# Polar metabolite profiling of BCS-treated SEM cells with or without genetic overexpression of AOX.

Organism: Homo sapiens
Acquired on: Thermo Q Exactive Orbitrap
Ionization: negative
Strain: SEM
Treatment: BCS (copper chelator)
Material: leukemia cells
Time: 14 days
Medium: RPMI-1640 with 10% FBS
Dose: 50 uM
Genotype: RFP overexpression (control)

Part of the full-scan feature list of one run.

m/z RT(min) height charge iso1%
88.988 10.46 2.0e5 - -
260.993 10.46 1.9e5 - -
197.977 10.46 1.9e5 - -
276.987 10.46 1.7e5 - -
350.975 10.46 1.5e5 - -
96.977 10.46 1.4e5 - -
332.062 10.46 1.3e5 - -
358.047 10.46 1.2e5 - -
274.000 10.46 1.0e5 - -
331.072 10.46 1.0e5 - -
361.022 10.46 1.0e5 - -
135.045 10.46 1.0e5 - -
201.113 10.46 9.7e4 - -
187.061 10.46 9.6e4 - -
394.052 10.46 9.4e4 - -
198.060 10.46 8.9e4 - -
294.179 10.46 8.8e4 - -
342.076 10.46 8.6e4 - -
302.051 10.46 7.8e4 - -
276.073 10.46 7.7e4 - -
265.020 10.46 7.3e4 - -
406.044 10.46 7.0e4 - -
304.061 10.46 6.8e4 - -
441.071 10.46 6.8e4 - -
113.061 10.46 6.3e4 - -
228.997 10.49 2.7e5 - -
335.976 10.49 1.3e5 - -
123.009 10.49 8.1e4 - -
278.998 10.51 6.4e4 - -
201.004 10.51 2.5e5 - -
93.001 10.51 8.9e4 - -
339.057 10.51 8.1e4 - -
231.027 10.53 7.0e4 - -
127.004 10.54 6.3e5 - -
347.041 10.54 2.6e5 - -
379.965 10.54 1.2e5 - -
99.009 10.57 8.7e5 - -
208.986 10.57 7.8e4 - -
161.036 10.57 7.8e4 - -
140.012 10.59 8.5e5 - -
103.004 10.59 2.1e5 - -
78.959 10.59 1.2e5 - -
213.186 10.59 1.0e5 - -
197.912 10.59 9.9e4 - -
152.035 10.59 8.7e4 - -
99.045 10.59 7.2e4 - -
87.009 10.62 1.1e6 - -
197.977 10.62 2.1e5 - -
383.977 10.62 1.2e5 - -
229.976 10.62 1.2e5 - -
125.002 10.62 6.3e4 - -
382.985 10.64 2.2e5 - -
337.041 10.64 9.8e4 - -
229.012 10.64 8.6e4 - -
197.999 10.64 8.2e4 - -
118.041 10.64 7.3e4 - -
172.025 10.64 6.9e4 - -
342.057 10.64 6.8e4 - -
188.020 10.64 6.4e4 - -
182.009 10.67 4.4e5 - -
293.176 10.67 3.2e5 - -
78.959 10.67 1.9e5 - -
323.062 10.67 1.5e5 - -
174.017 10.67 7.3e4 - -
111.020 10.67 6.7e4 - -
105.019 10.69 1.2e6 - -
333.059 10.69 6.2e5 - -
379.069 10.69 2.7e5 - -
349.041 10.69 2.6e5 - -
201.038 10.69 2.6e5 - -
361.023 10.69 1.9e5 1 17
347.025 10.69 1.6e5 - -
408.047 10.69 1.4e5 - -
377.017 10.69 1.4e5 - -
363.074 10.69 1.3e5 1 8
261.109 10.69 9.5e4 - -
427.054 10.69 9.3e4 - -
229.035 10.69 8.5e4 - -
219.968 10.69 7.9e4 - -
395.027 10.69 7.3e4 - -
360.026 10.69 6.8e4 - -
359.007 10.69 6.5e4 - -
206.031 10.69 6.3e4 - -
367.105 10.71 1.7e5 1 19
373.022 10.71 1.3e5 - -
161.046 10.72 1.0e6 1 9
359.120 10.72 3.3e5 - -
395.064 10.72 3.2e5 1 16
239.077 10.72 2.9e5 - -
181.060 10.72 2.0e5 - -
397.080 10.72 1.9e5 - -
283.030 10.72 1.9e5 - -
299.015 10.72 1.9e5 - -
365.053 10.72 1.8e5 - -
215.033 10.72 1.6e5 - -
125.024 10.72 1.5e5 - -
177.004 10.72 1.3e5 - -
141.019 10.72 1.3e5 - -
380.047 10.72 1.1e5 1 31
361.058 10.72 9.6e4 - -
177.040 10.72 9.6e4 - -
394.068 10.72 9.3e4 - -
285.019 10.72 9.0e4 - -
225.062 10.72 8.8e4 - -
334.063 10.72 8.4e4 - -
159.030 10.72 8.3e4 - -
189.004 10.72 6.9e4 - -
205.052 10.72 6.6e4 - -
299.044 10.72 6.5e4 - -
366.109 10.72 6.5e4 - -
219.036 10.72 6.3e4 - -
221.012 10.72 6.2e4 - -
259.022 10.74 5.8e5 1 8
180.059 10.74 1.2e6 - -
321.064 10.74 8.2e5 - -
174.013 10.74 3.5e5 - -
277.033 10.74 2.1e5 - -
320.067 10.74 2.0e5 - -
133.009 10.74 1.4e5 - -
170.994 10.74 1.2e5 - -
216.928 10.74 1.2e5 - -
176.936 10.74 1.1e5 - -
179.064 10.74 1.1e5 - -
319.012 10.74 9.4e4 - -
406.044 10.74 8.0e4 - -
159.010 10.74 6.9e4 - -
306.985 10.76 1.4e6 1 14
317.032 10.76 8.8e5 1 10
257.981 10.76 8.5e5 1 15
316.036 10.76 2.3e5 - -
568.983 10.76 1.5e5 - -
492.942 10.76 1.4e5 - -
260.992 10.76 1.3e5 - -
332.031 10.76 1.2e5 - -
357.027 10.76 1.0e5 - -
365.994 10.76 7.2e4 - -
276.987 10.76 6.8e4 - -
99.009 10.77 8.2e5 - -
333.027 10.77 5.4e5 - -
307.031 10.77 4.3e5 - -
275.021 10.77 4.1e5 - -
351.038 10.77 3.2e5 1 9
71.014 10.77 3.2e5 - -
349.022 10.77 2.9e5 1 13
315.017 10.77 2.7e5 - -
309.046 10.77 2.4e5 - -
236.988 10.77 1.7e5 - -
350.042 10.77 1.3e5 - -
274.025 10.77 1.3e5 - -
174.947 10.77 1.1e5 - -
322.067 10.77 1.1e5 - -
348.026 10.77 9.6e4 - -
221.060 10.77 7.7e4 - -
314.965 10.77 7.2e4 - -
303.036 10.79 9.9e4 - -
78.959 10.79 2.2e5 - -
116.007 10.79 1.1e5 - -
150.002 10.79 8.5e4 - -
279.233 10.79 7.2e4 - -
133.009 10.82 1.1e5 - -
194.947 10.82 9.9e4 - -
198.061 10.82 9.6e4 - -
294.983 10.82 7.4e4 - -
183.103 10.82 6.6e4 - -
321.046 10.87 7.8e4 - -
380.065 10.87 6.3e5 1 10
112.988 10.87 4.4e5 - -
185.118 10.87 9.1e4 - -
197.914 10.87 9.0e4 - -
199.098 10.87 7.7e4 - -
343.008 10.87 7.7e4 - -
168.991 10.90 5.9e5 - -
197.977 10.90 2.3e5 - -
242.176 10.90 8.5e4 - -
141.092 10.90 6.3e4 - -
133.087 10.90 6.3e4 - -
389.017 10.92 1.9e5 - -
404.028 10.92 6.7e4 - -
115.076 10.92 7.7e5 - -
425.038 10.92 4.9e5 - -
377.013 10.92 2.5e5 - -
424.041 10.92 1.7e5 - -
393.012 10.92 1.7e5 1 17
326.974 10.92 1.6e5 - -
249.061 10.92 7.4e4 - -
392.015 10.92 7.2e4 - -
445.053 10.94 6.0e5 1 11
158.127 10.95 1.2e5 - -
169.087 10.95 1.0e5 - -
144.111 10.95 1.0e5 - -
235.170 10.95 1.0e5 - -
169.016 10.95 9.9e4 - -
556.979 10.95 8.4e4 - -
154.003 10.95 6.3e4 - -
135.024 10.97 4.2e5 - -
261.948 10.97 4.0e5 - -
289.033 10.97 3.7e5 - -
310.988 10.97 1.8e5 - -
135.022 10.97 1.3e5 - -
445.005 10.97 1.1e5 - -
328.937 10.97 1.0e5 - -
116.035 10.97 1.0e5 - -
177.092 10.97 7.6e4 - -
228.984 10.97 7.2e4 - -
460.004 10.97 6.9e4 - -
100.040 10.97 6.4e4 - -
437.019 11.00 1.4e6 1 13
228.996 11.00 5.0e5 - -
88.988 11.00 3.4e5 - -
134.987 11.00 2.4e5 - -
171.066 11.00 1.4e5 - -
78.959 11.00 1.3e5 - -
497.055 11.00 1.2e5 - -
474.973 11.00 8.5e4 1 12
200.174 11.00 6.8e4 - -
244.971 11.00 6.3e4 - -
422.963 11.02 1.9e5 1 16
452.992 11.02 1.9e5 1 17
422.977 11.02 1.8e5 - -
423.082 11.02 1.7e5 - -
75.009 11.02 1.3e6 - -
208.018 11.02 1.1e6 1 21
80.965 11.02 5.0e5 - -
459.001 11.02 4.2e5 - -
135.026 11.02 3.5e5 - -
157.012 11.02 2.8e5 - -
108.004 11.02 2.0e5 - -
437.006 11.02 1.3e5 - -
207.004 11.02 1.1e5 - -
217.035 11.02 9.3e4 - -
480.982 11.02 7.9e4 - -
249.171 11.02 7.9e4 - -
390.954 11.02 7.3e4 - -
126.020 11.02 7.1e4 - -
423.100 11.04 7.3e4 - -
415.037 11.05 5.2e5 - -
87.009 11.05 4.3e5 - -
182.997 11.05 1.7e5 - -
84.009 11.05 6.5e4 - -
438.982 11.07 7.5e4 - -
123.999 11.08 9.2e5 - -
143.108 11.08 8.8e5 - -
456.993 11.08 7.4e5 1 13
99.009 11.08 7.1e5 - -
351.038 11.08 4.6e5 - -
390.036 11.08 3.7e5 - -
279.052 11.08 2.7e5 - -
135.071 11.08 2.7e5 - -
307.047 11.08 2.3e5 - -
134.986 11.08 1.5e5 - -
146.046 11.08 1.4e5 - -
350.042 11.08 1.3e5 - -
105.757 11.08 1.2e5 - -
534.969 11.08 1.1e5 - -
332.062 11.08 1.0e5 - -
416.041 11.08 7.4e4 - -
208.986 11.08 7.3e4 - -
503.055 11.08 7.1e4 - -
263.976 11.10 2.7e5 - -
282.020 11.10 1.3e5 - -
93.019 11.10 1.2e5 - -
148.994 11.10 6.7e4 - -
379.033 11.13 8.0e5 - -
735.982 11.13 4.3e5 1 31
566.052 11.13 2.8e5 - -
135.037 11.13 1.5e5 - -
264.474 11.13 1.4e5 - -
135.073 11.13 1.0e5 - -
795.055 11.13 9.3e4 - -
197.999 11.13 8.9e4 - -
135.971 11.13 8.8e4 - -
392.904 11.13 8.0e4 - -
187.061 11.13 6.7e4 - -
751.965 11.13 6.3e4 - -
527.065 11.13 6.2e4 - -
587.978 11.15 1.1e5 - -
368.008 11.15 4.9e5 1 17
529.955 11.15 3.0e5 1 12
545.968 11.15 1.5e5 - -
78.959 11.15 1.5e5 - -
757.969 11.15 9.4e4 - -
131.071 11.15 6.8e4 - -
90.971 11.15 6.7e4 - -
391.033 11.17 1.4e6 1 15
306.985 11.17 7.0e5 1 14
257.981 11.17 4.5e5 - -
390.036 11.17 3.5e5 - -
364.991 11.17 2.1e5 1 14
507.993 11.17 2.0e5 1 17
378.037 11.17 2.0e5 - -
602.987 11.17 1.7e5 - -
259.985 11.17 9.8e4 - -
567.055 11.17 7.7e4 - -
350.976 11.17 6.5e4 - -
260.993 11.17 6.4e4 - -
381.048 11.17 6.2e4 - -
263.475 11.18 9.4e5 - -
426.021 11.18 5.2e5 - -
134.047 11.18 1.4e5 - -
744.087 11.18 9.9e4 - -
625.941 11.18 6.4e4 - -
506.991 11.20 7.5e5 - -
289.115 11.20 1.3e5 - -
380.036 11.20 1.3e5 - -
516.973 11.20 7.5e4 2 35
149.046 11.20 6.8e4 - -
563.936 11.20 6.3e4 - -
402.995 11.23 4.2e5 - -
197.977 11.23 2.3e5 - -
198.986 11.23 2.3e5 - -
424.041 11.23 1.6e5 - -
213.007 11.23 1.6e5 - -
197.913 11.23 1.1e5 - -
261.966 11.23 9.4e4 - -
159.066 11.23 8.9e4 - -
308.979 11.23 8.2e4 - -
167.037 11.23 6.5e4 - -
372.003 11.25 5.1e5 1 23
580.026 11.25 1.7e5 1 22
408.032 11.25 1.1e5 - -
704.004 11.25 1.5e5 - -
426.042 11.25 9.9e4 - -
135.045 11.25 8.3e4 - -
269.212 11.25 6.9e4 - -
158.009 11.28 3.9e5 - -
241.012 11.28 3.1e5 - -
405.041 11.28 2.7e5 - -
588.014 11.28 1.2e5 1 28
129.019 11.30 1.3e6 - -
407.028 11.30 8.6e5 - -
425.038 11.30 6.9e5 - -
99.009 11.30 5.4e5 - -
362.041 11.30 3.4e5 - -
319.044 11.30 2.9e5 1 9
406.031 11.30 2.9e5 - -
114.020 11.30 2.3e5 - -
424.054 11.30 1.4e5 - -
157.026 11.30 1.1e5 - -
176.033 11.30 1.1e5 - -
404.028 11.30 8.9e4 - -
406.044 11.30 8.2e4 - -
152.035 11.30 7.9e4 - -
116.080 11.30 7.2e4 - -
170.009 11.30 6.8e4 - -
143.108 11.33 8.0e5 - -
133.034 11.33 7.2e5 1 14
117.019 11.33 7.1e5 - -
373.062 11.33 4.0e5 - -
88.040 11.33 3.0e5 - -
197.977 11.33 2.6e5 - -
362.051 11.33 2.1e5 - -
135.025 11.33 2.1e5 - -
177.040 11.33 1.7e5 - -
154.012 11.33 1.6e5 - -
197.018 11.33 1.5e5 - -
422.038 11.33 1.4e5 - -
427.023 11.33 1.3e5 - -
134.989 11.33 1.2e5 - -
197.914 11.33 1.2e5 - -
351.080 11.33 9.9e4 - -
388.966 11.33 8.9e4 - -
294.995 11.33 6.8e4 - -
705.006 11.33 6.7e4 - -
123.999 11.35 9.7e5 - -
333.056 11.35 1.1e5 - -
135.071 11.35 9.2e4 - -
143.035 11.35 6.2e4 - -
367.063 11.38 1.1e5 - -
239.004 11.38 8.7e4 - -
78.959 11.41 8.8e4 - -
87.045 11.43 3.3e5 - -
408.059 11.43 2.5e5 - -
288.976 11.43 8.8e4 - -
154.003 11.43 6.5e4 - -
154.975 11.46 7.9e5 - -
106.996 11.46 5.4e5 - -
362.997 11.46 2.3e5 - -
468.066 11.46 1.6e5 1 24
198.064 11.46 8.1e4 - -
123.999 11.48 1.2e6 - -
118.999 11.48 9.1e5 - -
143.108 11.48 7.8e5 - -
578.960 11.48 7.1e5 1 24
96.970 11.48 6.3e5 - -
99.009 11.48 6.2e5 - -
335.006 11.48 1.9e5 - -
546.987 11.48 1.5e5 - -
197.912 11.48 1.4e5 - -
245.030 11.48 1.0e5 - -
206.030 11.48 7.2e4 - -
365.036 11.48 6.8e4 - -
347.003 11.48 6.8e4 - -
303.083 11.50 6.2e5 1 13
285.073 11.50 2.1e5 1 16
87.009 11.51 3.8e5 - -
108.004 11.51 2.5e5 - -
149.009 11.51 2.4e5 - -
341.073 11.51 8.9e4 - -
184.986 11.51 8.5e4 - -
153.990 11.51 6.4e4 - -
